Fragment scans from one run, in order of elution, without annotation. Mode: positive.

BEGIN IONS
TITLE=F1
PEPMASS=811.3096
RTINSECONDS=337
164.9307 14
207.1486 16
297.8741 15
299.1999 14
367.1400 13
367.2459 13
381.2128 15
381.9739 13
410.1524 14
425.1385 100
425.2177 14
426.1420 23
427.1358 24
476.8340 14
520.8936 12
562.1202 13
569.3115 13
752.2421 13
END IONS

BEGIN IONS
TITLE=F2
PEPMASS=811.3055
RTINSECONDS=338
82.8659 8
135.0038 14
152.0601 9
185.0846 8
189.0896 9
283.2944 10
332.1698 8
339.1623 8
410.1710 8
425.1367 100
426.1434 25
427.1391 25
473.9998 8
569.7438 9
615.0751 8
642.7408 9
714.0471 7
807.8586 7
END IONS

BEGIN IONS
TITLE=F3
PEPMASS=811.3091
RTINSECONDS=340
98.9869 3
135.0062 3
136.0731 3
202.1055 3
207.9938 3
251.2559 3
254.2551 3
280.1284 3
413.1983 3
425.1360 100
425.2864 3
426.1392 23
426.1970 4
427.1419 13
428.1877 3
511.9278 3
606.1162 3
808.4357 4
END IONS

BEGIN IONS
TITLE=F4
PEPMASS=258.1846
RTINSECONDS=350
87.9878 8
104.9988 7
120.0452 7
130.0679 11
131.0762 7
144.0474 8
146.0641 8
159.0671 100
160.0732 29
168.0788 20
172.0770 28
173.0797 13
174.0945 9
184.0757 58
185.0800 32
198.0936 7
212.1076 8
258.1852 57
END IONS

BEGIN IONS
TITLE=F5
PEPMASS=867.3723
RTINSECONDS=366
437.1995 4
453.1681 100
453.2264 5
454.1700 19
455.1674 13
456.1658 2
END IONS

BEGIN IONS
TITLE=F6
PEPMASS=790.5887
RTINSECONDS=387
118.0097 14
121.8848 14
125.0011 13
175.1306 33
184.0740 100
184.1067 13
185.0757 23
195.0509 13
222.1331 13
233.1741 24
269.0637 13
311.0293 14
437.1448 12
496.3459 13
580.0333 15
607.5645 15
646.4496 13
650.3320 13
END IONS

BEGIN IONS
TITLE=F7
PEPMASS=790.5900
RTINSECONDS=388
111.0792 12
117.0917 15
124.9991 9
155.0877 8
184.0450 8
184.0748 100
185.0785 12
186.0948 8
226.0375 8
233.1766 9
292.2202 8
324.1650 9
407.3197 9
451.8723 12
479.1772 8
536.0887 8
580.3550 8
695.2205 11
END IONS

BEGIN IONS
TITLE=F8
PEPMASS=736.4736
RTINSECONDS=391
116.0337 8
129.1016 15
130.9785 7
152.0627 9
184.0712 18
266.8191 7
285.3494 8
294.9280 7
301.1325 8
322.2716 21
397.9465 7
429.9150 7
437.1954 100
438.1973 19
439.1993 7
440.2152 9
478.3250 8
643.3212 7
END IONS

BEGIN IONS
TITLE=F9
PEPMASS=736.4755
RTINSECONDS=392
154.0644 12
184.0601 12
184.0784 23
189.0295 15
264.1241 12
277.2146 13
280.1248 13
303.1245 17
319.1593 12
322.2689 48
408.9380 13
435.1837 21
436.1816 13
437.1943 100
438.1986 69
546.2526 12
590.8171 13
591.2859 12
END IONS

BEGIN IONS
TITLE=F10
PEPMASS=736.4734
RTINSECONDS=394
183.1101 14
184.0705 60
227.0514 12
290.9129 14
293.9689 13
310.1955 14
323.2688 14
392.0867 14
428.2958 15
436.1769 12
437.1936 100
438.1987 18
446.1892 12
497.4449 12
553.9120 14
574.9268 16
576.3146 18
615.9968 12
END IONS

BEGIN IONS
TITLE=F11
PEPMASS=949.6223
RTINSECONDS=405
104.1068 12
184.0734 5
185.0801 2
458.2274 2
478.3273 4
478.3656 3
495.3228 2
496.3392 100
497.3416 28
497.4028 2
498.3462 9
518.3168 10
519.3244 4
END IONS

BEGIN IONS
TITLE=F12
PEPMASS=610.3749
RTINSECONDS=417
123.0816 9
125.0033 10
137.1299 10
173.0703 10
184.0743 100
184.1822 8
185.0736 14
193.0986 10
216.1448 8
283.1067 9
316.2244 9
425.3951 11
427.3130 10
446.9074 11
463.1943 8
485.2686 12
523.4099 8
610.3735 16
END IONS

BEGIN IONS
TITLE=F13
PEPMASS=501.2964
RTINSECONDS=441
145.9965 2
152.0059 2
164.0125 3
176.9911 4
228.9725 3
270.9319 2
328.9670 3
341.3065 13
363.2885 3
364.4479 2
370.2925 3
381.2955 3
443.2526 19
461.2633 100
462.2658 15
477.2267 3
488.2786 2
498.3683 3
END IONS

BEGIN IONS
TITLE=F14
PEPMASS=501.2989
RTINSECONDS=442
120.9651 5
152.0573 3
164.0090 4
164.0993 3
176.9926 4
202.1096 3
291.2348 3
341.3047 17
342.3044 3
381.2879 4
436.0064 3
443.2503 26
460.3619 3
461.1917 3
461.2638 100
461.3434 4
462.2667 9
477.2303 4
END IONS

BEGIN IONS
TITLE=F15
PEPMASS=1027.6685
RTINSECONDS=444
75.0829 5
86.1163 6
104.1059 24
184.0733 7
185.0763 5
341.3141 6
354.1915 6
359.2148 5
487.2789 8
488.8983 5
489.3203 5
504.3493 5
505.3224 6
524.3711 18
546.3522 100
547.3541 38
548.3580 12
644.4001 5
END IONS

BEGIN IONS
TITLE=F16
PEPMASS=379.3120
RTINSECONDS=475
84.9601 6
106.0629 6
140.0908 7
181.0879 5
182.0853 48
184.0774 5
195.0957 12
196.0919 6
214.1713 5
240.7494 6
266.1863 6
279.1843 6
293.2065 5
298.1389 8
325.2218 6
337.1703 5
370.0296 8
379.3111 100
END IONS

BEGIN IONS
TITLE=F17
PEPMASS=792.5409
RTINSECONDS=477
86.0954 4
125.0004 7
184.0745 100
185.0754 21
186.0800 4
277.2181 5
279.2274 4
289.9953 4
342.2263 4
494.3957 5
512.2606 5
605.5464 8
606.5371 5
615.4993 4
617.5184 4
634.5139 5
788.6134 10
790.6343 4
END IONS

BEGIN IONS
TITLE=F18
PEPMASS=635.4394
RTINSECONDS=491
89.1027 13
105.1089 13
180.1367 14
184.0717 100
185.0800 15
204.0818 13
229.1895 13
244.9312 12
291.2287 11
300.0054 11
305.2548 11
307.3038 11
345.2372 13
382.2231 11
575.3853 12
580.3310 16
633.3315 11
633.4783 13
END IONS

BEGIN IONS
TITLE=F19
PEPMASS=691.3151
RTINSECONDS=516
124.9991 11
155.0728 11
159.1140 11
162.0537 14
171.1850 11
184.0736 68
185.0772 16
192.0479 11
208.1056 11
336.1453 11
341.3066 12
375.2367 12
493.8742 13
551.5062 11
577.5269 12
671.3397 15
676.3350 11
691.3174 100
END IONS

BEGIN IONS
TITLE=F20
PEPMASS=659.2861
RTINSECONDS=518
126.0546 6
150.9248 6
176.9942 6
184.0746 6
226.9498 5
235.1257 7
274.0843 5
306.1721 6
368.7379 7
391.1682 8
449.3444 6
527.1783 6
583.2459 28
584.2452 9
638.3077 7
639.3163 13
640.3110 6
659.2856 100
END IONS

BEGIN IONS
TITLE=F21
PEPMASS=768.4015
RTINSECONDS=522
98.9858 18
104.1087 18
132.1040 27
133.0983 15
135.0040 15
184.0737 100
225.1629 18
264.2677 43
282.2786 18
441.3203 15
494.4093 16
562.5550 19
574.5591 19
582.2390 21
592.5614 20
627.5441 31
637.3006 20
660.2768 15
END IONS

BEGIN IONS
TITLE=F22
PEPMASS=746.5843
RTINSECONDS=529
48.0622 4
111.1189 4
151.1519 4
184.0748 100
185.0764 6
209.1103 3
218.2103 3
265.2495 4
277.2168 4
308.2956 8
313.2675 6
339.2888 4
577.5303 4
589.4868 12
603.5383 7
605.5496 25
606.5516 14
607.5599 7
END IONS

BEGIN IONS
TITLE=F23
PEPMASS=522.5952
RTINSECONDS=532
95.0843 15
102.1041 9
112.1144 8
139.0526 9
140.0365 8
140.0660 23
155.0133 12
184.0743 14
206.8884 10
223.1298 7
236.1295 8
254.1818 8
262.2246 7
282.1879 8
283.0167 10
361.1789 7
427.1162 8
522.5960 100
END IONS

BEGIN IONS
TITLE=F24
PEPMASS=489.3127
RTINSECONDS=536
97.0601 8
101.0764 8
109.0977 6
124.9946 8
136.0707 9
166.0842 7
184.0742 7
192.0672 12
195.0096 9
207.0659 8
213.1165 8
327.2682 7
329.1589 7
351.2354 9
384.0090 8
387.3194 11
448.2960 7
489.3121 100
END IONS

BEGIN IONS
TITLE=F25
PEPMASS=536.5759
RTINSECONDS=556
109.1060 17
153.0913 16
158.0100 14
164.1558 17
175.1005 16
266.2876 14
270.3111 14
282.2775 26
283.3078 14
284.2993 36
341.3073 16
379.1937 17
397.3655 14
501.2211 14
504.5064 15
522.5484 19
526.4256 14
536.5748 100
END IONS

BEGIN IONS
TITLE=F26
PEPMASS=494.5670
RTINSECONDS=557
137.0699 4
139.0787 5
145.0467 5
161.1341 6
184.0736 5
199.0334 5
242.2790 4
254.2846 5
256.2597 5
270.2839 4
271.2799 4
374.3906 4
455.5145 4
467.8495 5
472.5738 4
473.8581 5
478.5387 4
494.5669 100
END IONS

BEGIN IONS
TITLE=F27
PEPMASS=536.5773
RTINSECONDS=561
111.1128 16
121.0985 16
125.0947 15
167.0747 15
168.0397 14
184.0775 23
217.0962 14
221.7664 14
264.2683 33
266.2922 15
282.2778 18
282.3054 15
284.2948 25
299.3037 14
365.2958 14
382.3867 14
397.3624 14
536.5833 100
END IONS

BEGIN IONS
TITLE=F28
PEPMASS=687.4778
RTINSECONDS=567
86.0943 19
109.0998 16
177.1159 15
184.0744 69
185.0792 17
223.1269 18
269.1455 15
281.1471 17
292.1486 20
309.2197 19
339.2894 16
391.2386 18
445.2789 16
450.9344 17
520.4903 15
684.4440 20
685.4638 100
687.4762 90
END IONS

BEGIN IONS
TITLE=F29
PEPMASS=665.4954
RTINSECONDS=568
172.1199 6
185.0800 6
198.1170 7
228.1613 6
252.2650 7
266.2747 7
277.2212 8
351.2464 7
391.2491 6
496.2711 6
521.5106 7
526.4164 9
557.6475 6
612.4896 6
662.4631 10
663.4225 7
663.4717 6
665.4956 100
END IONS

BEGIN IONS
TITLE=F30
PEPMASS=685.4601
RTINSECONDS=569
95.0824 20
107.0840 23
123.1192 13
152.0772 13
164.0076 15
182.9597 13
184.0758 16
229.1458 14
256.1284 16
339.3020 23
340.2910 14
347.1764 14
543.4777 22
546.3919 14
588.4422 15
597.3805 20
609.3843 13
685.4602 100
END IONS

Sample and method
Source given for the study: Homo sapiens
Mass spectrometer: maXis
Preparation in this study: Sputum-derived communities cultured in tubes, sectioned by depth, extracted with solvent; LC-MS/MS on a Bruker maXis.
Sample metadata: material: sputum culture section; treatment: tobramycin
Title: 3D WinCF Tubes
MassIVE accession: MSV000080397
